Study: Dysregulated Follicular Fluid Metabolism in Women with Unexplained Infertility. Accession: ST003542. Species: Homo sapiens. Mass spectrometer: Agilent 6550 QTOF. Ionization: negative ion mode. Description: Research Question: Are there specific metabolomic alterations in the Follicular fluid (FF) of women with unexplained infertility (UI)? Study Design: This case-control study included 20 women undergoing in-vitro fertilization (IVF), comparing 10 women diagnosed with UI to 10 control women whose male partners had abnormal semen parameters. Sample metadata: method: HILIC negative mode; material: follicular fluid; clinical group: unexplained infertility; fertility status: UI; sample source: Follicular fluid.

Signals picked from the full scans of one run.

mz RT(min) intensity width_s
747.2400 9.67 3.3e3 27
455.0939 9.67 2.3e3 36
326.0238 9.67 2.1e3 295
116.0473 9.67 2.0e3 65
216.0469 9.67 2.0e3 46
202.0503 9.67 1.5e3 122
285.0393 9.67 1.5e3 66
190.0115 9.67 1.4e3 272
417.1697 9.67 1.3e3 25
197.0426 9.67 1.2e3 30
495.0616 9.67 1.2e3 97
518.0591 9.67 1.0e3 222
111.0419 9.67 9.9e2 138
203.0875 9.67 9.2e2 25
609.1287 9.67 8.8e2 79
617.2934 9.67 8.6e2 170
421.1564 9.67 8.1e2 37
445.0623 9.67 8.0e2 80
237.0569 9.78 4.6e3 32
351.0337 9.78 4.4e3 32
133.0103 9.78 3.0e3 240
708.0801 9.78 2.7e3 252
230.0997 9.78 2.6e3 37
567.1622 9.78 2.4e3 48
112.0093 9.78 2.4e3 221
171.0227 9.78 1.7e3 43
287.0698 9.78 1.7e3 225
451.0737 9.78 1.7e3 202
486.1617 9.78 1.6e3 209
349.0812 9.78 1.5e3 87
407.1836 9.78 1.4e3 40
533.1585 9.78 1.4e3 27
363.1606 9.78 1.3e3 75
256.0554 9.78 1.2e3 57
473.0645 9.78 1.1e3 98
238.0460 9.78 1.0e3 85
309.1097 9.78 1.0e3 96
401.0716 9.78 9.9e2 63
516.0534 9.78 9.5e2 117
192.0496 9.78 9.4e2 104
